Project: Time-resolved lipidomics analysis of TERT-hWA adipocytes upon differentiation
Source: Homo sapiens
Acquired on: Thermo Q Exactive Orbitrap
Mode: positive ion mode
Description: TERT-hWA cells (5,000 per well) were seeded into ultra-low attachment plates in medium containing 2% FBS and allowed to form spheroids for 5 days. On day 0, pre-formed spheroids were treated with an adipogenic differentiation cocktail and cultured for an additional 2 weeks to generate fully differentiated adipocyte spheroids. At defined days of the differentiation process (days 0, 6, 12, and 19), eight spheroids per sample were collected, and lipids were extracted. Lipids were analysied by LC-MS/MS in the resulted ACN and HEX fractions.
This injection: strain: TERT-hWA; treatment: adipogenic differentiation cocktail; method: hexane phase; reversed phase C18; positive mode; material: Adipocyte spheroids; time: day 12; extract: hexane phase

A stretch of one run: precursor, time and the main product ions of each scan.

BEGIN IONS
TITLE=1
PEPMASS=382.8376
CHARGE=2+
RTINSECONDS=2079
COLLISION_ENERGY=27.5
59.0847 5
64.7874 5
65.7281 60
65.7300 21
90.9773 5
92.7206 5
97.0051 8
97.0084 20
114.5950 6
127.7833 5
135.9655 5
164.9208 100
171.5830 6
180.8533 5
250.5495 6
279.9124 5
280.7192 5
284.8699 15
312.4809 5
390.4489 5
432.1263 6
479.0562 5
END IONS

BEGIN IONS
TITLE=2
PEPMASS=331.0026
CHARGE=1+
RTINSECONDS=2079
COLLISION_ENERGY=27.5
50.0512 8
53.0177 8
56.9233 8
56.9708 9
80.9486 28
97.0055 12
97.0083 14
98.9847 100
159.0420 27
189.0357 9
298.7816 13
END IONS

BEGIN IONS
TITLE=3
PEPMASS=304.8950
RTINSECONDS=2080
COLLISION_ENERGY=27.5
90.9773 100
97.0083 18
164.9212 4
173.1431 4
231.8483 4
END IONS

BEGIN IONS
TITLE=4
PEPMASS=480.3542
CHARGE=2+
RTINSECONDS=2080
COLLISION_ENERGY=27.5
67.7974 49
71.5244 48
72.6389 50
74.0631 49
76.2999 49
80.9487 46
90.9773 95
97.0062 100
97.0090 63
107.0472 49
124.8479 46
124.8703 46
144.4074 48
182.1859 46
282.9057 78
344.9842 53
430.1741 55
582.8185 49
631.3688 50
762.2217 60
829.1762 57
849.6219 62
END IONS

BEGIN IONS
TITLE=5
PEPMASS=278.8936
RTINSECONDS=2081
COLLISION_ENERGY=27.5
57.0708 18
59.0500 3
80.9486 52
87.0448 5
90.9772 5
97.0065 4
101.0602 3
149.0236 100
164.9208 18
167.0340 4
191.0705 16
209.0813 16
219.0576 3
END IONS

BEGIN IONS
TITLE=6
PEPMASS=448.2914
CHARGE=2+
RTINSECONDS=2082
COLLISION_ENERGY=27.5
62.7539 14
66.0926 41
66.0946 100
74.0719 14
80.8632 13
81.0430 13
90.9773 17
97.0051 22
97.0082 43
135.7209 14
148.7341 13
164.9209 45
178.7943 16
251.6838 14
262.4917 14
294.8784 36
306.8526 84
332.8586 14
370.1641 13
557.3046 18
794.1221 14
829.1407 15
END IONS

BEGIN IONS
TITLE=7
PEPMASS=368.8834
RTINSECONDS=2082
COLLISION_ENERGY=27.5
90.9773 10
97.0076 19
115.9672 5
125.1366 4
164.1155 5
164.9208 73
232.9085 48
234.9675 5
251.2020 5
275.7392 6
300.8358 26
306.2786 11
313.0145 6
318.8459 50
327.0785 100
336.8559 9
341.8623 14
360.8925 44
END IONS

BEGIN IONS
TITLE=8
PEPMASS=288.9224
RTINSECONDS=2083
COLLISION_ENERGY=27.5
90.9773 100
97.0077 2
220.9350 14
END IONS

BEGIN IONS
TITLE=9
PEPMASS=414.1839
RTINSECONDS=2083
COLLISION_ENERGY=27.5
79.9125 37
80.9486 97
83.9433 36
90.9774 53
97.0056 74
97.0085 85
109.0317 44
120.0033 45
164.9206 55
176.0055 39
213.8080 45
226.0338 48
327.0783 100
334.8181 79
END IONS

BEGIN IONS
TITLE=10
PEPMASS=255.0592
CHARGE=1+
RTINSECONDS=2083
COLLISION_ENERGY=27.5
74.8920 32
81.0705 65
95.0862 44
97.0062 91
195.1384 96
237.1854 49
255.0596 100
END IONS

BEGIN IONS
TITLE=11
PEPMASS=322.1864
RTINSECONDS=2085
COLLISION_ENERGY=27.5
50.0693 11
64.9341 10
66.0056 100
66.0076 35
97.0057 23
97.0089 24
123.1404 9
139.9587 11
165.8604 12
187.0966 27
294.1024 13
END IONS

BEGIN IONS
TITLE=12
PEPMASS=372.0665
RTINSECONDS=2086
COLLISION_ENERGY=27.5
66.0509 47
66.0528 100
82.9454 12
97.0052 27
97.0084 37
98.9847 44
162.8512 12
164.9211 17
243.9227 14
327.0780 18
END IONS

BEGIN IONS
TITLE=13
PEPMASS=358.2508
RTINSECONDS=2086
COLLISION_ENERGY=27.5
71.9860 11
90.9773 20
91.0549 100
97.0085 29
149.0237 51
164.9206 58
215.0837 26
221.9381 13
222.8792 19
243.7581 11
275.1411 21
END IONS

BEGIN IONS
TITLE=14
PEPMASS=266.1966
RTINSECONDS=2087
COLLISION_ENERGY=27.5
59.0500 51
77.9734 32
87.0448 84
92.0781 35
97.0058 44
97.0084 69
101.0602 52
101.0967 37
117.0203 31
156.9878 32
159.1173 98
161.0600 100
166.8479 34
203.1076 69
220.1331 42
241.1532 34
END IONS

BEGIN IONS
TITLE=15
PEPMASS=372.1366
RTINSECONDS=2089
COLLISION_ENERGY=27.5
54.9232 30
55.0448 29
89.0603 43
90.9772 62
97.0069 100
98.9847 92
142.9386 38
159.0422 47
174.9927 53
208.8158 36
224.9059 34
237.0466 33
327.0782 79
END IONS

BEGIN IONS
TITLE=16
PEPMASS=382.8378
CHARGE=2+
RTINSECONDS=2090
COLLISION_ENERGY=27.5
59.3540 6
66.2906 20
66.2926 24
84.4061 5
86.5148 5
89.2729 5
97.0065 16
98.2735 5
164.9209 100
174.6392 5
218.6385 6
221.5939 6
284.8700 20
400.2645 6
415.4393 6
421.0986 5
531.6310 7
536.9362 6
620.1669 6
629.4575 6
670.5219 6
757.8229 7
END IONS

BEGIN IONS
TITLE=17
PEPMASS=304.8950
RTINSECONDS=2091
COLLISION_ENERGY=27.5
90.9773 100
97.0059 5
97.0087 8
106.9512 4
111.9965 3
129.8513 4
166.9608 4
180.1937 4
198.2168 4
199.0524 4
236.9077 3
299.9193 4
END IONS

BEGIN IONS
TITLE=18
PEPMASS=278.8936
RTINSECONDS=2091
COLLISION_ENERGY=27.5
57.0708 18
80.9486 49
87.0446 4
90.9773 6
97.0081 3
101.0602 4
149.0236 100
164.9207 14
167.0343 6
191.0707 12
209.0813 19
END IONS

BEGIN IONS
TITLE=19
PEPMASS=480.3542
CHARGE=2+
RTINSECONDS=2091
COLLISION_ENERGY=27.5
80.5916 31
90.9773 56
96.0490 33
97.0065 100
107.6800 33
138.6871 37
146.0398 32
165.4157 32
180.7646 32
215.3791 36
231.2192 40
231.6612 34
242.2790 32
252.7782 30
257.7056 37
278.7614 38
282.9056 43
300.9141 33
362.6679 33
667.9163 39
733.8757 38
775.5970 38
END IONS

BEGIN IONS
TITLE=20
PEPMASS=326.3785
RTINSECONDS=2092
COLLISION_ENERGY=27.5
59.0500 5
76.9209 3
80.9487 3
97.0065 9
98.9848 36
116.9022 3
131.0626 3
133.9380 3
150.8811 4
159.0421 11
164.9208 6
174.9925 8
206.2004 3
326.3785 100
END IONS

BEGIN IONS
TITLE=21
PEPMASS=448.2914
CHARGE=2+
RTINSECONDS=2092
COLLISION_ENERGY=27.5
65.8300 100
71.3733 6
88.7357 6
97.0061 23
110.2543 7
112.6206 6
116.3157 6
118.8101 6
125.0494 8
142.4425 7
158.8472 7
159.4484 7
164.9209 24
192.4475 7
210.0970 7
294.8789 15
306.8521 35
312.8528 11
313.7581 6
322.8238 8
471.7510 7
757.8223 9
END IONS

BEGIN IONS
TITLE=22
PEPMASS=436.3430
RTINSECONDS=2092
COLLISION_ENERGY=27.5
66.9995 13
69.0725 12
90.9773 24
97.0079 41
149.0236 13
164.9209 100
187.1800 13
193.0705 17
207.1496 13
220.9343 22
232.9082 62
300.8358 23
300.8958 20
318.8464 19
360.8927 26
368.8226 77
END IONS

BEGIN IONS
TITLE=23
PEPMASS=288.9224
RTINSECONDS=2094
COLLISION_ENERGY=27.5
90.9773 100
220.9350 17
END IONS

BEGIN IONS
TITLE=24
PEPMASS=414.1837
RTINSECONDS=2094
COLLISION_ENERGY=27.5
66.0483 25
66.0502 100
80.9484 14
90.9773 25
97.0056 22
97.0085 26
105.0208 10
135.0154 10
153.9284 11
164.9207 22
191.9857 12
260.8622 12
272.8615 13
327.0779 31
334.8175 20
402.9340 12
END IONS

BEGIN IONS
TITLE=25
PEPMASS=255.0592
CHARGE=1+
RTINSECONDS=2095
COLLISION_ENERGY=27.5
62.9616 16
69.0705 16
71.0863 20
81.0705 24
95.0861 22
97.0061 33
98.9849 24
107.0859 23
109.1018 24
115.1076 16
123.1174 25
125.9484 16
133.1019 23
135.1173 26
149.1326 19
180.8715 16
195.1383 54
201.9462 19
237.1860 22
249.9554 19
255.0598 100
END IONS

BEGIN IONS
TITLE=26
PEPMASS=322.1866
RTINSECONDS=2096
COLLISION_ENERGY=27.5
78.0406 38
79.0970 32
97.0065 63
97.0090 34
148.9203 31
159.8473 32
160.1124 56
182.0764 36
187.0969 100
224.1796 33
240.9097 38
250.1353 35
269.1627 36
302.7333 35
END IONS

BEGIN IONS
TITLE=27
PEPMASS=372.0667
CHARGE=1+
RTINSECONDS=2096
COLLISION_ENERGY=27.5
66.0522 100
72.8927 9
76.8908 9
82.0013 8
97.0077 32
152.1015 10
159.0427 9
174.9924 10
178.0798 9
198.9824 8
206.2323 10
292.8922 10
327.0791 17
347.1564 9
END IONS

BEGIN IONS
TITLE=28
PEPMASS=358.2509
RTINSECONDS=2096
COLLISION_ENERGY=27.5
90.9773 15
91.0549 100
95.0823 11
97.0082 25
109.1034 10
118.9341 11
149.0236 36
164.9208 47
191.0708 11
194.0577 10
215.0837 35
222.8794 20
224.7759 10
246.9274 20
275.1415 21
278.1782 12
END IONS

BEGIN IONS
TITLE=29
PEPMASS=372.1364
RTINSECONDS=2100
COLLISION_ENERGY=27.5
83.8899 40
90.9773 92
97.0062 88
97.0090 57
98.9847 82
327.0786 100
END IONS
